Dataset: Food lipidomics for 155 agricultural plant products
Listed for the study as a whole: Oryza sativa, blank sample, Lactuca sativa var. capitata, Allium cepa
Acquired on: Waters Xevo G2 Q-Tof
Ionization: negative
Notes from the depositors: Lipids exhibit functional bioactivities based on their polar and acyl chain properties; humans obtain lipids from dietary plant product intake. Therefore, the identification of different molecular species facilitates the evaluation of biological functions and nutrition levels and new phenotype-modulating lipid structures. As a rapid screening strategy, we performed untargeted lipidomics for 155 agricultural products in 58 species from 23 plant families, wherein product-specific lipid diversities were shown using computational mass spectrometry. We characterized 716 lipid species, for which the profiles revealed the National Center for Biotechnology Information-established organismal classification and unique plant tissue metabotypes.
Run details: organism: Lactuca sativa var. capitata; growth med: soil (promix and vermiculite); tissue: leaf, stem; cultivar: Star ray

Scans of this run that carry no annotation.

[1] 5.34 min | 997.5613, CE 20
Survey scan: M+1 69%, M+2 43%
strong (>30%): 997.5620
medium (5-30%): 585.2117 865.5309 586.2084 572.1935
weak (<5%): 512.3379 601.3727 864.5411 674.2421 256.0350 673.2460 599.2510 512.1644 601.2285 600.2597 866.5091 585.3572 657.2873

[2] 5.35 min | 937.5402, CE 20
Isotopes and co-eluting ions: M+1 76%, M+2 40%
strong (>30%): 937.5397
medium (5-30%): 541.2125 542.2161 526.1901 613.2316 891.5349 527.1924
weak (<5%): 892.5499 540.2016 543.2202 612.2261 528.1933 441.1934 483.2046 893.5333 541.4561 595.2146 536.2109

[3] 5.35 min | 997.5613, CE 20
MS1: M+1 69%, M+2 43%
strong (>30%): 997.5651
medium (5-30%): 865.4959 585.2150 586.2189 864.5118
weak (<5%): 587.2157 339.3282 866.5157 627.2308 573.3456 279.2370 574.1818 573.1843 572.1945 600.2448 497.2092 512.1714 554.1766

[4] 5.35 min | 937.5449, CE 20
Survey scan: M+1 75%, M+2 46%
strong (>30%): 937.5344 541.2132
medium (5-30%): 526.1811 542.2098 613.2658 527.1961 543.2056 892.5388
weak (<5%): 612.2280 891.5416 616.2341 540.2205 614.2285 582.2155 615.2281 468.1768 540.1867 893.5211

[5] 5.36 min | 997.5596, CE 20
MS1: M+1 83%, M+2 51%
strong (>30%): 997.5604
medium (5-30%): 585.2051 864.5098 865.5436 673.2471 572.1821 586.2050 866.5184
weak (<5%): 587.2003 672.2636 572.2238 279.2373 513.2236 910.5176 573.1774 628.2144 512.1754 513.1702

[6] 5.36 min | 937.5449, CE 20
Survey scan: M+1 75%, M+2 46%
strong (>30%): 937.5408
medium (5-30%): 541.2006 542.2136 541.2265 891.5281 892.5543 526.1923 540.2011 613.2294
weak (<5%): 614.2394 893.5125 543.1934 597.2259 528.1855 509.1829 894.5240 612.2320 565.2072

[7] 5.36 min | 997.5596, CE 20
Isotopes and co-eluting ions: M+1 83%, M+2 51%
strong (>30%): 997.5589
medium (5-30%): 585.2090 865.4937 866.5219 586.2092 864.5164
weak (<5%): 587.2020 601.2390 847.4852 673.2158 628.2261 673.2823 910.4536 513.1901 863.5483 513.1595 616.6084 674.3544

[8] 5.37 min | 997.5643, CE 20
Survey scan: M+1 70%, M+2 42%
strong (>30%): 997.5577
medium (5-30%): 585.1970 586.2117 865.5234 573.1937 864.4808 864.5333
weak (<5%): 317.3371 586.1722 587.1940 674.2537 397.1339 909.5338 866.5244 673.2508 572.1824 512.1690 585.2563

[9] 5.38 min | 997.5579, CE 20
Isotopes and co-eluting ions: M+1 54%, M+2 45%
strong (>30%): 997.5610
medium (5-30%): 585.2071 586.2054 864.5044 587.1979 865.4943 572.2010 573.2023
weak (<5%): 512.1741 760.4933 315.0574 216.8129 866.5089 911.5383 485.1905 555.1994 574.1884 677.2636

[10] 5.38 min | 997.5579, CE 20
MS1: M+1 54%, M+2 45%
strong (>30%): 997.5571
medium (5-30%): 585.2023 864.5155
weak (<5%): 586.2239 586.1895 512.1771 587.2359 572.1873 573.2231 672.2720 954.5702 866.5450 866.5043 601.2312 587.1962 910.5369 574.1713 952.5237

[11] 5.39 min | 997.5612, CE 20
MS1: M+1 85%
strong (>30%): 997.5609
medium (5-30%): 585.2052 864.5054 866.4982 587.2156 586.2137
weak (<5%): 673.2625 674.2440 573.1935 367.3565 572.1955 257.2004 910.5193 865.5204 512.1710 210.1568 863.7271 499.1977

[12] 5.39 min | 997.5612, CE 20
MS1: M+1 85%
strong (>30%): 997.5570
medium (5-30%): 585.1953 586.2210 865.5078 864.5164 673.2536
weak (<5%): 572.1771 847.5298 512.1584 866.5106 498.2152 951.5519 674.2410 498.1711 397.1409 690.2975 541.1949 556.2225

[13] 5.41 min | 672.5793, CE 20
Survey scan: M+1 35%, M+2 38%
strong (>30%): 255.2335
medium (5-30%): 152.9882 153.0033 256.2320 595.5150 211.1697 666.6538 279.2430 119.9325 667.6207 154.8307 372.9744 466.9712 366.6924

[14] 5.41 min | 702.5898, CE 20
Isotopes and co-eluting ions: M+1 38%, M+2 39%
strong (>30%): 666.6117 667.6219
medium (5-30%): 369.3466 702.5895 369.3693 323.3223 424.3965 412.3981 668.6320
weak (<5%): 412.3666 279.2543 396.3669 378.3797 667.6760 153.9541 410.3595 668.5913 410.4014

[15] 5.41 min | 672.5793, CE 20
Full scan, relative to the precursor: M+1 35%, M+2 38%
strong (>30%): 672.5793 255.2299 257.2459 279.2342 392.2326
medium (5-30%): 178.8472 619.5904 381.3702 410.2409 338.3327 152.9951 256.2250 221.0732

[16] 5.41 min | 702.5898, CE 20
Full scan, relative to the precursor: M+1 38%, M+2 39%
strong (>30%): 666.6097 667.6086 702.5859
medium (5-30%): 369.3528 323.3308 412.3739 668.6277 662.6357 425.3850
weak (<5%): 266.2066 364.3722 424.3749 236.2164 165.8899 334.3290 324.3450 410.3710 631.5594

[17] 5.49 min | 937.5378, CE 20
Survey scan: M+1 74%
strong (>30%): 937.5408
medium (5-30%): 541.2117 526.1861 542.2151 527.1998 892.5318
weak (<5%): 891.5479 540.2159 537.2117 528.1878 893.5532 612.2323 468.2009 509.1830 614.2348 543.2018 613.2287 536.2197

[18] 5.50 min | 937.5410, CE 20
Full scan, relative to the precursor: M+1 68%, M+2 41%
strong (>30%): 937.5391 541.2111
medium (5-30%): 526.1889 542.2182 891.5367 527.1911 612.2260 543.2086 892.5342
weak (<5%): 540.2052 613.2260 528.2004 893.5383 613.2552 615.2245 614.2252 543.2369 595.2247

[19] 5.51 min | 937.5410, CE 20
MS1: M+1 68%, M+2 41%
strong (>30%): 937.5402 541.2137
medium (5-30%): 542.2137 526.1912 891.5261 527.1906 613.2281 540.2048
weak (<5%): 892.5404 612.2318 543.2062 893.5416 528.1991 614.2334 627.5643 539.1823 540.2304 555.2374

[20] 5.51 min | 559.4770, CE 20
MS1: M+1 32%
strong (>30%): 559.4805 125.0216
medium (5-30%): 515.4988 475.4659 474.4944 449.4722 517.4792 473.4787
weak (<5%): 478.4647 491.4785 517.5095 321.2488 517.4610

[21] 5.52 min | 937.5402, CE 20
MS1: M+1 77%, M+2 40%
strong (>30%): 937.5406 541.2114
medium (5-30%): 542.2113 526.1918 891.5314 540.2056 527.1871 613.2317 612.2311 892.5264
weak (<5%): 543.2166 893.5407 614.2490 615.2459 528.1882 536.2087 595.2216 538.2078

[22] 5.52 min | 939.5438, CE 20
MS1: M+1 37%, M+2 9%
strong (>30%): 939.5414 937.5433 541.2129
medium (5-30%): 542.2133 543.2119 526.1918 527.1875 892.5317 613.2183 540.2047 893.5349 528.1931
weak (<5%): 615.2385 612.2295 894.5472 614.2545 564.1933 891.5378

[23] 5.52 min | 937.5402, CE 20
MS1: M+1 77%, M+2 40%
strong (>30%): 937.5421
medium (5-30%): 541.2105 526.1935 542.2200 527.1896 891.5306 543.2153
weak (<5%): 540.2028 892.5408 612.2281 539.2180 613.2358 614.2354 528.1941 893.5256 483.1945 893.5691 537.2192

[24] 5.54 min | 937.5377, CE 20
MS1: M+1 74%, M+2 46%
strong (>30%): 937.5372
medium (5-30%): 541.2118 526.1875 542.2112 540.2008 891.5320 892.5291 543.2170 527.1945
weak (<5%): 613.2354 612.2296 614.2366 893.5128 528.1853 539.2036 893.5637 527.3051 537.1970

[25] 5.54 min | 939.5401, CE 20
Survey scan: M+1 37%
strong (>30%): 939.5400 937.5404 542.2139
medium (5-30%): 541.2100 543.2133 527.1904 526.1880 892.5326 528.1920 614.2271 540.1998 613.2327 893.5428
weak (<5%): 544.2192 612.2299 891.5358 484.2045 539.1869

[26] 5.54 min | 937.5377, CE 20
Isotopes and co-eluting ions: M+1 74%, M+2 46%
strong (>30%): 937.5382 541.2093
medium (5-30%): 542.2162 526.1876 891.5281 527.1902 540.1996 543.2172 892.5306
weak (<5%): 612.2179 613.2351 893.5226 614.2316 528.1855 537.2142 539.1893 483.2138 538.2322

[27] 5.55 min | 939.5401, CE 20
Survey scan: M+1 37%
strong (>30%): 939.5403 937.5378
medium (5-30%): 541.2111 542.2143 543.2095 527.1894 526.1881 892.5340 528.1866 613.2305 540.2039 893.5302 614.2311
weak (<5%): 891.5236 615.2290 612.2327 544.2037 467.1794

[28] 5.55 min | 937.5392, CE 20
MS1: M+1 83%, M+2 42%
strong (>30%): 937.5342 541.2123
medium (5-30%): 542.2122 526.1883 527.1925 891.5298 612.2321 540.2021 892.5369
weak (<5%): 613.2303 543.2074 893.5302 614.2277 539.2036 528.1880 536.2045 537.2103 595.2147

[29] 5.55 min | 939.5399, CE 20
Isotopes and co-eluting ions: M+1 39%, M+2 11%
strong (>30%): 939.5403 937.5356
medium (5-30%): 542.2129 541.2110 527.1855 543.2137 893.5298 540.2122 892.5367 526.1796 614.2339 613.2281
weak (<5%): 544.2128 528.1847 526.2083 891.5201 615.2324 539.1948

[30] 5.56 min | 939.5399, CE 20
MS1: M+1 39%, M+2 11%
strong (>30%): 939.5416 937.5377
medium (5-30%): 542.2159 541.2133 527.1841 526.1837 543.2067 893.5428 528.1945 892.5305 540.2008 613.2287
weak (<5%): 614.2312 544.2206 615.2305 468.1687 763.8952 538.2184
